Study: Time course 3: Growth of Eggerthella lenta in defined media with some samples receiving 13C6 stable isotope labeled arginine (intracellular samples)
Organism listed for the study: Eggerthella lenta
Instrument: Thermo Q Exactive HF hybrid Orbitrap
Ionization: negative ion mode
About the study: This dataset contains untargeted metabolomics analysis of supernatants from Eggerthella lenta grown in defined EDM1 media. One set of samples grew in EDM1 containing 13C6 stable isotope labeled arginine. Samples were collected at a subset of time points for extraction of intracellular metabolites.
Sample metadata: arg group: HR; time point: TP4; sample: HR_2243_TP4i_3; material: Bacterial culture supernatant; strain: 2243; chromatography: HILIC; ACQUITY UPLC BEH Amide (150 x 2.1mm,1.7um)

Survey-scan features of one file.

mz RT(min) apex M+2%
116.035 6.09 5.9e5 -
61.988 6.16 2.1e6 -
61.988 6.21 2.0e6 -
91.004 6.25 2.8e6 -
91.004 6.27 2.9e6 -
61.988 6.27 2.2e6 -
61.988 6.48 1.9e6 -
91.004 6.52 2.8e6 -
61.988 6.52 1.8e6 -
117.019 6.52 1.0e6 -
136.863 6.52 3.5e5 -
132.868 6.54 1.1e6 -
134.865 6.54 1.0e6 -
187.861 6.56 4.7e6 59
191.855 6.56 4.0e5 -
141.868 6.56 3.9e5 -
170.871 6.56 3.2e5 -
185.866 6.56 2.9e5 -
180.900 6.56 2.3e5 -
172.868 6.56 2.2e5 -
315.834 6.57 3.3e5 -
92.928 6.59 7.0e5 -
94.925 6.59 4.5e5 -
197.756 6.61 4.7e5 -
255.823 6.62 1.4e7 -
257.819 6.62 1.3e7 -
259.816 6.62 4.3e6 -
117.019 6.62 9.6e5 -
256.822 6.62 9.6e5 -
253.827 6.62 8.8e5 -
258.819 6.62 8.3e5 38
219.846 6.62 6.2e5 -
297.869 6.62 4.9e5 -
221.843 6.62 4.2e5 -
80.975 6.62 3.3e5 -
161.842 6.62 2.6e5 -
166.833 6.62 2.4e5 -
160.842 6.63 9.9e6 -
162.839 6.63 9.1e6 30
261.813 6.63 5.8e5 -
158.847 6.63 5.5e5 -
299.866 6.63 4.8e5 -
199.756 6.63 2.4e5 -
153.869 6.64 8.5e6 -
155.866 6.64 5.8e6 -
128.035 6.64 1.2e6 -
154.869 6.64 1.0e6 55
157.863 6.64 9.5e5 -
151.874 6.64 4.1e5 -
199.856 6.64 3.1e5 -
261.893 6.64 2.9e5 -
134.895 6.65 1.4e6 -
197.808 6.66 5.5e7 49
195.811 6.66 4.4e7 -
201.802 6.66 5.7e6 8
174.840 6.66 3.2e6 -
172.843 6.66 3.1e6 -
193.816 6.66 2.7e6 -
176.837 6.66 1.1e6 -
116.035 6.66 1.1e6 -
196.811 6.66 9.4e5 -
173.843 6.66 3.5e5 -
232.854 6.66 2.4e5 -
91.004 6.67 3.1e6 -
175.840 6.67 3.6e5 -
199.752 6.67 3.5e5 -
96.970 6.67 2.4e5 -
102.020 6.67 2.2e5 -
94.925 6.68 3.7e5 -
119.908 6.69 5.3e5 -
92.928 6.69 4.8e5 -
162.842 6.69 4.0e5 -
164.839 6.69 4.0e5 -
197.798 6.69 3.9e5 -
182.871 6.69 3.2e5 -
184.868 6.69 2.2e5 -
100.934 6.71 7.2e5 -
197.857 6.72 5.3e5 -
195.860 6.72 4.3e5 -
195.759 6.72 4.2e5 -
205.840 6.73 5.7e6 -
207.837 6.73 5.2e6 -
91.004 6.73 3.0e6 -
209.834 6.73 1.7e6 10
163.847 6.73 4.7e5 -
161.850 6.73 4.6e5 -
197.800 6.73 3.2e5 -
195.803 6.73 2.5e5 -
411.653 6.74 6.4e5 -
413.650 6.74 5.4e5 -
125.873 6.74 5.0e5 -
415.647 6.74 4.3e5 -
441.682 6.74 3.5e5 -
203.844 6.74 3.5e5 -
439.685 6.74 3.2e5 -
127.870 6.74 3.1e5 -
216.854 6.74 2.8e5 -
409.656 6.74 2.3e5 -
443.679 6.74 2.1e5 -
197.862 6.74 3.0e5 -
295.736 6.74 2.6e5 -
297.733 6.74 2.5e5 -
179.841 6.74 2.3e5 -
100.934 6.77 4.3e6 -
116.929 6.77 2.4e6 -
163.897 6.77 9.7e5 -
215.869 6.77 6.8e5 -
297.869 6.77 4.8e5 -
299.866 6.77 4.7e5 -
119.908 6.77 4.4e5 -
217.866 6.77 4.0e5 -
265.851 6.77 3.7e5 -
165.894 6.77 3.3e5 -
117.929 6.77 2.8e5 -
61.988 6.77 2.6e5 -
267.848 6.77 2.6e5 -
98.939 6.77 2.2e5 -
115.921 6.78 9.3e6 -
100.934 6.78 7.4e6 -
144.923 6.78 6.4e6 2
134.895 6.78 5.4e6 -
136.892 6.78 1.8e6 -
173.926 6.78 9.3e5 -
231.932 6.78 8.5e5 -
101.934 6.78 8.0e5 -
145.924 6.78 7.5e5 -
135.895 6.78 6.0e5 -
99.926 6.78 4.9e5 -
117.919 6.78 2.6e5 -
132.900 6.78 2.6e5 -
116.921 6.79 1.1e6 11
113.926 6.79 4.6e5 -
287.044 6.79 2.4e5 -
164.072 6.83 1.3e6 -
128.960 6.85 2.9e7 8
296.882 6.86 1.2e6 21
212.921 6.86 7.5e5 15
380.844 6.86 5.8e5 29
464.806 6.91 2.9e5 -
130.087 6.95 1.9e6 1
406.105 6.95 2.8e5 -
230.013 6.95 2.5e5 -
112.986 6.96 4.1e5 -
116.921 6.97 4.1e5 -
115.921 7.01 5.5e6 -
91.004 7.02 2.3e6 -
101.934 7.07 2.8e5 -
112.986 7.09 5.8e5 -
98.939 7.12 3.2e5 -
231.932 7.13 1.9e6 -
112.986 7.13 7.6e5 -
187.942 7.13 3.6e5 -
230.013 7.13 3.1e5 -
115.921 7.14 1.2e7 -
61.988 7.14 1.0e6 -
99.926 7.14 5.0e5 4
98.939 7.14 4.7e5 -
144.923 7.15 7.7e6 -
91.004 7.15 2.4e6 -
142.929 7.15 4.0e5 -
132.923 7.16 2.2e5 -
134.895 7.21 1.5e6 -
116.921 7.23 1.3e6 -
116.035 7.23 7.7e5 -
146.939 7.23 2.2e5 -
91.004 7.25 2.3e6 -
112.986 7.25 7.2e5 -
61.988 7.27 6.9e5 -
116.035 7.29 7.6e5 -
136.892 7.29 4.8e5 -
190.929 7.29 4.2e5 -
235.926 7.29 3.0e5 -
200.859 7.29 2.8e5 -
99.926 7.32 4.7e5 -
115.921 7.34 1.2e7 -
100.934 7.34 9.1e6 -
144.924 7.34 8.0e6 3
116.929 7.34 3.9e6 -
231.932 7.34 1.5e6 -
116.921 7.34 1.4e6 -
101.934 7.34 9.8e5 -
145.924 7.34 9.2e5 2
61.988 7.34 8.9e5 -
112.986 7.34 8.6e5 -
194.906 7.34 8.1e5 -
113.926 7.34 6.7e5 -
98.939 7.34 5.3e5 -
117.929 7.34 4.5e5 -
117.919 7.34 3.6e5 -
187.942 7.34 2.8e5 -
102.932 7.34 2.4e5 -
132.924 7.34 2.2e5 -
99.926 7.36 5.7e5 -
213.880 7.39 2.7e5 -
91.004 7.46 1.9e6 -
61.988 7.46 8.6e5 -
98.939 7.46 4.2e5 -
117.919 7.46 3.2e5 -
112.986 7.47 9.1e5 -
113.926 7.48 5.4e5 -
115.921 7.54 9.4e6 -
134.895 7.54 1.3e6 -
116.921 7.56 1.0e6 -
61.988 7.56 9.2e5 -
112.986 7.58 2.0e6 -
146.966 7.58 3.1e5 -
91.004 7.61 1.9e6 -
99.926 7.61 3.4e5 -
102.020 7.61 2.2e5 -
117.019 7.66 1.9e6 -
316.948 7.66 8.1e5 3
248.961 7.66 7.8e5 -
384.936 7.66 5.9e5 -
452.923 7.66 5.1e5 -
520.911 7.66 3.4e5 -
588.899 7.66 3.0e5 -
99.926 7.66 2.9e5 -
112.986 7.67 1.2e7 1
91.004 7.67 2.2e6 -
116.035 7.67 8.0e5 -
180.973 7.67 4.4e5 -
98.939 7.69 2.3e5 -
116.072 7.70 5.9e5 -
101.934 7.70 4.2e5 -
99.926 7.75 3.9e5 -
173.926 7.76 1.1e6 -
61.988 7.76 4.4e5 -
91.004 7.78 2.7e6 -
129.976 7.78 3.7e5 -
115.921 7.80 5.5e6 -
61.988 7.81 6.9e5 -
91.004 7.87 2.5e6 -
112.986 7.87 1.5e6 -
144.924 7.91 2.9e6 -
116.929 7.91 2.1e6 -
101.934 7.91 2.7e5 -
101.934 7.95 3.2e5 -
91.004 7.96 2.6e6 -
112.986 7.96 1.2e6 -
134.895 7.96 4.5e5 -
190.929 7.96 4.2e5 -
117.929 7.96 2.4e5 -
99.926 8.00 3.4e5 -
101.934 8.01 2.6e5 -
112.986 8.02 1.2e6 -
61.988 8.02 9.6e5 -
194.906 8.02 3.8e5 -
91.004 8.03 2.7e6 -
99.926 8.06 3.1e5 -
61.988 8.13 8.5e5 -
116.921 8.16 4.2e5 -
99.926 8.18 3.6e5 -
259.091 8.19 1.3e6 1
74.025 8.19 8.3e5 -
290.021 8.19 5.3e5 -
302.021 8.19 4.4e5 -
155.976 8.19 2.4e5 -
118.051 8.20 3.1e7 1
91.004 8.20 2.9e6 -
258.979 8.20 1.7e6 2
61.988 8.20 1.7e6 -
337.034 8.20 3.3e5 29
105.019 8.20 3.2e5 -
217.976 8.20 3.2e5 -
96.970 8.20 2.3e5 -
231.932 8.21 1.1e7 -
116.929 8.21 2.2e6 -
187.942 8.21 2.1e6 -
232.931 8.21 1.2e6 2
203.029 8.21 9.7e5 -
186.038 8.21 9.0e5 -
200.974 8.21 6.2e5 -
229.937 8.21 5.6e5 15
188.942 8.21 2.2e5 -
233.930 8.22 3.0e5 -
116.035 8.25 6.4e5 -
115.921 8.27 2.9e6 -
91.004 8.27 2.8e6 -
61.988 8.32 1.3e6 -
178.110 8.33 9.9e5 -
317.099 8.42 5.3e5 -
318.103 8.42 4.6e5 -
213.880 8.43 2.3e5 -
91.004 8.44 2.9e6 -
91.004 8.48 2.6e6 -
146.966 8.48 1.6e6 -
134.895 8.48 2.8e5 -
91.004 8.51 2.9e6 -
115.921 8.51 2.2e6 -
112.986 8.51 8.5e5 -
145.062 8.53 4.9e6 -
146.065 8.53 2.9e6 -
116.035 8.53 6.8e5 -
213.049 8.53 3.1e5 -
99.926 8.53 2.6e5 -
230.040 8.53 2.2e5 -
61.988 8.57 1.9e6 -
91.004 8.59 3.3e6 -
74.025 8.59 4.2e5 -
104.035 8.60 2.0e7 1
231.060 8.60 1.3e6 2
343.995 8.60 1.1e6 -
244.963 8.60 1.1e6 -
175.018 8.60 3.5e5 -
273.990 8.60 2.9e5 -
261.990 8.60 2.9e5 -
112.986 8.61 7.8e5 -
189.013 8.61 7.6e5 -
116.035 8.61 7.1e5 -
172.023 8.61 6.0e5 -
186.958 8.61 3.5e5 -
96.970 8.61 3.5e5 -
309.003 8.61 2.8e5 26
99.926 8.61 2.7e5 -
91.004 8.69 2.8e6 -
248.922 8.69 2.4e5 -
146.046 8.70 1.4e7 -
147.049 8.70 9.0e6 1
231.932 8.70 6.9e6 -
128.035 8.70 1.3e6 -
187.942 8.70 1.3e6 3
232.931 8.70 7.0e5 -
316.085 8.70 5.5e5 -
245.971 8.70 5.4e5 -
102.056 8.70 5.1e5 -
315.081 8.70 4.8e5 -
183.971 8.70 4.1e5 -
229.937 8.70 3.5e5 14
246.975 8.70 3.3e5 -
286.974 8.70 3.1e5 -
103.059 8.70 2.8e5 -
201.981 8.70 2.7e5 -
129.039 8.72 4.2e5 -
118.051 8.73 2.9e5 -
130.087 8.74 3.3e5 -
327.162 8.74 2.9e5 -
354.201 8.76 3.7e5 -
180.109 8.77 1.1e8 1
136.099 8.77 5.0e7 -
179.105 8.77 3.7e7 -
361.225 8.77 1.3e7 -
360.222 8.77 8.1e6 -
174.089 8.77 5.0e6 -
175.092 8.77 4.1e6 -
131.083 8.77 3.2e6 -
91.004 8.77 3.2e6 -
135.096 8.77 2.2e6 -
359.218 8.77 1.8e6 -
178.102 8.77 1.6e6 -
355.205 8.77 1.3e6 -
181.106 8.77 1.2e6 -
117.019 8.77 1.1e6 -
356.208 8.77 8.9e5 12
163.082 8.77 5.3e5 -
280.034 8.77 3.7e5 8
137.096 8.77 3.3e5 -
362.221 8.77 2.9e5 -
217.030 8.77 2.8e5 -
101.934 8.77 2.2e5 -
180.150 8.80 2.5e5 -
117.019 8.83 9.6e5 -
243.104 8.83 8.0e5 -
383.207 8.83 4.8e5 -
382.203 8.83 3.1e5 -
242.101 8.83 2.9e5 -
278.086 8.83 2.2e5 -
367.042 8.84 2.6e5 -
61.988 8.88 1.1e6 -
248.096 8.88 2.9e5 -
61.988 8.96 1.1e6 -
118.051 8.96 2.4e5 -
324.032 9.04 4.0e5 -
323.029 9.04 4.0e5 -
61.988 9.06 1.2e6 -
115.921 9.09 2.1e6 -
146.966 9.09 1.2e6 -
112.986 9.09 9.0e5 -
96.970 9.09 3.5e5 -
118.051 9.09 2.3e5 -
350.049 9.13 1.2e6 -
351.052 9.13 7.2e5 9
96.970 9.18 6.5e5 -
61.988 9.19 1.0e6 -
116.035 9.19 7.1e5 -
159.965 9.19 3.2e5 -
237.898 9.19 2.6e5 -
216.929 9.19 2.4e5 -
412.883 9.20 4.8e5 -
178.884 9.20 3.8e5 -
314.906 9.20 3.5e5 -
96.951 9.20 3.0e5 -
96.987 9.20 2.5e5 -
96.970 9.23 4.6e7 1
194.947 9.23 2.1e7 2
292.924 9.23 9.6e6 3
176.936 9.23 6.6e6 -
78.959 9.23 5.4e6 -
390.901 9.23 2.0e6 -
142.975 9.23 6.2e5 -
488.878 9.23 4.9e5 -
